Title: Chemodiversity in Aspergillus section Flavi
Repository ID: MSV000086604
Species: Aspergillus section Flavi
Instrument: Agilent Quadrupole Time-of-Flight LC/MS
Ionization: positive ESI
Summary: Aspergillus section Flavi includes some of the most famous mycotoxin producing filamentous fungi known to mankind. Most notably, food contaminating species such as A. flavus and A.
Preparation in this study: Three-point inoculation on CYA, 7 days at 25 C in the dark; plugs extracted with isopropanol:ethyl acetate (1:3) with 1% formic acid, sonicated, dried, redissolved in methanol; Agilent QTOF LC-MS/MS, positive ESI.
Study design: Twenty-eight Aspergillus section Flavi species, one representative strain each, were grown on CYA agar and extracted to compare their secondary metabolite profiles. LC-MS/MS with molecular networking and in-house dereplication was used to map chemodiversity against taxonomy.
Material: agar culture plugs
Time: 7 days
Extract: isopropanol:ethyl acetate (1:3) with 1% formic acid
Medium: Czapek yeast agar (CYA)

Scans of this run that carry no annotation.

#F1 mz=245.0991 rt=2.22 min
96.9160, 1
116.0690, 4
158.0182, 15
158.0812, 1
158.9621, 5
162.9732, 7
181.0932, 6
182.0104, 2
198.9261, 4
201.1012, 11
201.1300, 2
212.0878, 3
245.0995, 100

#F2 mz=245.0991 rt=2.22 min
81.0691, 65
88.1110, 74
157.0092, 100
158.9233, 50
158.9367, 12

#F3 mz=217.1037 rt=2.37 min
55.9340, 9
56.9643, 5
58.9935, 7
62.9822, 6
73.0281, 4
85.9452, 23
85.9638, 4
88.0733, 23
96.9611, 100
100.9252, 7
110.9749, 27
113.9628, 25
126.0530, 28
126.0708, 5
126.9700, 4
133.0345, 13
150.9675, 13
152.0340, 4
166.0314, 15
217.1043, 79

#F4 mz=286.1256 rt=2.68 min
88.0766, 76
97.9878, 12
140.9814, 22
168.0658, 25
196.0805, 29
199.0060, 16
210.0078, 10
224.9055, 7
226.9099, 25
239.0685, 45
239.1527, 3
245.0882, 56
286.1276, 100

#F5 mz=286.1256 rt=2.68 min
41.0366, 63
56.0495, 100
57.0567, 45
70.9787, 40
81.9649, 15
86.0972, 5
93.0453, 28
110.0272, 68
110.0485, 12
110.0799, 3
123.0093, 42
137.0032, 28
139.9937, 25
140.0441, 21
152.1059, 23
172.0383, 21
180.9023, 53

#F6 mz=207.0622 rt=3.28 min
84.9596, 4
86.0962, 13
107.0481, 6
139.0149, 14
161.0953, 5
165.9722, 7
188.0920, 3
207.0621, 100

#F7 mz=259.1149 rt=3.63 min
57.0697, 100
72.0790, 63
72.0951, 11
145.0172, 24
176.9616, 32
181.9984, 70
182.0477, 6
212.8317, 10
241.1343, 13
259.1125, 66

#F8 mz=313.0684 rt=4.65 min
125.0041, 20
169.0750, 100
170.0860, 13
186.9891, 30
195.0425, 43
199.1404, 9
205.0195, 8
219.0126, 72
219.0603, 6
228.0994, 13
267.0880, 16
269.0874, 41
272.0699, 70
295.0827, 16

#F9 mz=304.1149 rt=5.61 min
180.9802, 30
191.0853, 12
287.1071, 51
287.1378, 7
304.1167, 100

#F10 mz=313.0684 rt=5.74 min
154.1241, 2
227.0197, 2
230.8898, 6
230.9309, 1
239.0525, 7
239.1260, 1
241.1609, 6
245.9109, 6
270.9132, 11
270.9468, 1
270.9883, 1
281.1501, 14
281.1993, 1
293.2113, 9
296.8794, 3
313.0690, 100

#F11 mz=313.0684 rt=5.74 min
86.0346, 38
86.0472, 11
95.0482, 48
105.0698, 100
148.1220, 12

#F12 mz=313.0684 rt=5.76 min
82.0118, 7
97.0631, 2
114.1248, 8
121.0655, 6
124.9914, 9
197.0497, 3
230.8887, 16
231.0995, 2
247.0242, 1
247.0934, 11
247.1244, 2
247.1657, 1
253.8999, 4
263.8500, 2
300.6967, 3
313.0680, 100

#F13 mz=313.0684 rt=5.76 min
124.9899, 100
135.1154, 48
156.8897, 96
258.0824, 7
271.1078, 12

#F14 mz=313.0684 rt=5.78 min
66.9846, 100
67.0090, 3
67.0232, 6
72.0806, 76
153.0277, 16
196.9181, 25
221.1042, 68
256.1207, 33
304.0854, 15

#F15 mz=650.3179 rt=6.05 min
116.0691, 6
199.1456, 3
226.1216, 5
236.1072, 10
248.1363, 3
379.1642, 17
394.1755, 5
396.1923, 11
406.1753, 3
424.1873, 3
535.2559, 13
537.2338, 7
553.2580, 5
596.2816, 4
614.2988, 34
632.3080, 86
633.3124, 6
633.4667, 3
650.3177, 100

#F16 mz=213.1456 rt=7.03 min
55.0560, 12
59.0438, 10
80.8702, 14
84.9576, 32
89.9560, 15
96.9580, 19
124.9630, 100
139.0387, 15
139.0506, 5
194.9012, 8
196.1286, 21

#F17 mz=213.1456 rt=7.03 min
40.9691, 57
88.9522, 48
88.9919, 4
106.9530, 100
107.0039, 4
119.9464, 18
146.8927, 38

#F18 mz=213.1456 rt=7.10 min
68.9067, 4
79.0549, 41
83.9484, 48
84.9595, 100
84.9767, 23
84.9958, 8
85.0458, 15
131.0865, 63
131.1316, 7
135.9914, 24
153.9825, 14

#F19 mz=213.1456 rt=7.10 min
55.9343, 63
91.0534, 60
97.9656, 84
106.9523, 87
122.9483, 36
124.9647, 85
131.0488, 100
131.0722, 15
131.1118, 8
181.8512, 8

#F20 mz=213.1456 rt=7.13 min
73.9437, 76
84.9575, 38
96.0774, 6
96.9574, 56
124.9644, 58
131.9305, 42
140.9562, 100
140.9829, 6
213.1456, 47

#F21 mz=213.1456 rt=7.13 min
60.9550, 6
67.0522, 100
103.0517, 11
105.9558, 70
106.9695, 35
122.9456, 20
151.8189, 21

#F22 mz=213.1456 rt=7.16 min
84.9602, 100
95.0144, 34
96.9608, 30
124.9650, 8
154.9751, 7
169.0482, 7
177.1387, 19
192.9237, 8

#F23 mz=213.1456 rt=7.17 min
51.0226, 100
51.0579, 3
53.9960, 23
55.9348, 73
66.9840, 23
72.9367, 12
78.0430, 9
121.9512, 33
142.0665, 14

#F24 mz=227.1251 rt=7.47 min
81.0447, 88
151.0851, 100
191.1170, 32
191.1326, 6
209.1476, 5

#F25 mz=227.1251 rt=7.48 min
42.0337, 17
54.0410, 65
54.0734, 6
84.9603, 44
85.0373, 13
85.9615, 64
96.9450, 100
96.9849, 3
97.0793, 5
99.9638, 15
126.0412, 67

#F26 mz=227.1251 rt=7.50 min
98.9986, 13
127.0521, 4
145.0180, 3
148.9866, 26
227.1268, 100

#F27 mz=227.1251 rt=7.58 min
123.0909, 97
138.0787, 58
165.1025, 100

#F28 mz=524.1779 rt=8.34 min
58.9593, 27
84.0433, 19
97.9806, 19
127.0330, 10
130.0337, 19
182.0537, 14
190.1212, 8
210.0490, 4
223.1455, 65
224.0676, 69
228.2777, 3
264.7042, 8
265.7731, 8
271.0738, 28
313.1010, 8
332.0961, 7
376.0968, 11
391.1471, 26
399.8900, 3
432.1334, 32
524.1801, 100

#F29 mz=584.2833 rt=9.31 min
60.0444, 46
60.0867, 2
190.9274, 10
270.9985, 5
273.2214, 6
291.0912, 19
313.3370, 3
313.7668, 12
372.1267, 25
373.1940, 8
378.1574, 47
378.2439, 2
389.1701, 31
398.2380, 4
420.3648, 7
467.9765, 14
479.2407, 10
480.3475, 11
497.2847, 16
584.2859, 100

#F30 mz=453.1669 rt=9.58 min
123.0798, 1
139.1090, 14
139.1625, 1
144.9702, 2
154.0559, 1
154.8846, 1
214.0740, 2
247.1997, 7
254.0643, 13
258.0620, 9
268.2125, 1
283.0388, 3
316.3553, 2
338.7096, 1
353.0466, 2
391.2239, 2
453.1678, 100

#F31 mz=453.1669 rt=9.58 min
43.0174, 36
43.0526, 10
50.9859, 14
57.9706, 9
120.0814, 73
136.0769, 48
148.0406, 64
158.0934, 22
183.1069, 6
193.8940, 77
222.9933, 68
231.1729, 14
239.0076, 42
258.9783, 37
267.1198, 22
310.1300, 20
314.9371, 44
325.0570, 100
325.0933, 14
325.1525, 5
435.9737, 46

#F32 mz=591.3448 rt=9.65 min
114.1277, 14
160.1340, 96
160.1965, 5
356.1647, 5
374.1759, 10
414.2067, 7
432.2173, 8
533.3014, 6
591.3453, 100

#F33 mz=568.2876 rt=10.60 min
96.0880, 15
263.1375, 3
295.1854, 5
354.3007, 1
362.1885, 8
505.8853, 4
540.2898, 12
541.0358, 1
541.6091, 1
565.4319, 1
568.2905, 100

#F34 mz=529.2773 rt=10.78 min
88.0362, 7
95.0464, 17
137.0412, 9
157.9780, 57
158.0443, 3
197.1317, 7
202.8690, 55
202.8987, 4
202.9574, 2
226.1349, 37
226.1595, 8
255.2112, 37
257.1653, 11
293.9844, 35
294.0428, 4
300.1636, 7
317.1240, 4
317.1732, 4
345.1247, 3
347.1326, 11
381.2250, 11
500.4802, 3
501.2809, 20
502.0117, 10
526.0552, 23
529.2787, 100

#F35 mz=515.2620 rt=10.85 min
59.0601, 71
123.0392, 65
171.0517, 6
305.1788, 22
341.1408, 20
351.1215, 27
369.1456, 9
396.8421, 23
442.0502, 3
487.2690, 8
512.2054, 16
515.2593, 100

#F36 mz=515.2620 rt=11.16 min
262.1878, 74
262.2356, 4
333.1736, 25
340.2003, 25
346.8336, 21
441.2282, 47
501.2851, 24
515.2616, 100

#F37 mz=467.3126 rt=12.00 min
128.0485, 100
128.1061, 4
299.1777, 70
299.2421, 4
321.2044, 18
340.3988, 62
342.1472, 14
438.3881, 3
467.3122, 83

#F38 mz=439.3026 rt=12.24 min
185.0145, 2
185.1100, 5
305.0323, 1
341.3918, 2
357.1920, 2
358.1681, 4
389.1717, 10
391.7362, 3
391.7646, 1
392.0463, 2
398.1096, 2
398.1783, 2
437.0289, 1
439.3017, 100

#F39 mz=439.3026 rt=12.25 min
69.0701, 16
133.1030, 13
138.0251, 52
140.9629, 16
182.0827, 100
182.1077, 17
182.1494, 9
217.1151, 73
347.2224, 9

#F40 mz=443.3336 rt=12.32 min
40.9601, 7
97.0641, 6
105.0682, 9
178.9601, 15
185.1336, 17
185.1607, 2
185.2076, 1
241.0487, 3
261.1307, 20
265.1540, 2
276.0562, 2
315.1457, 4
425.4321, 3
443.3362, 100
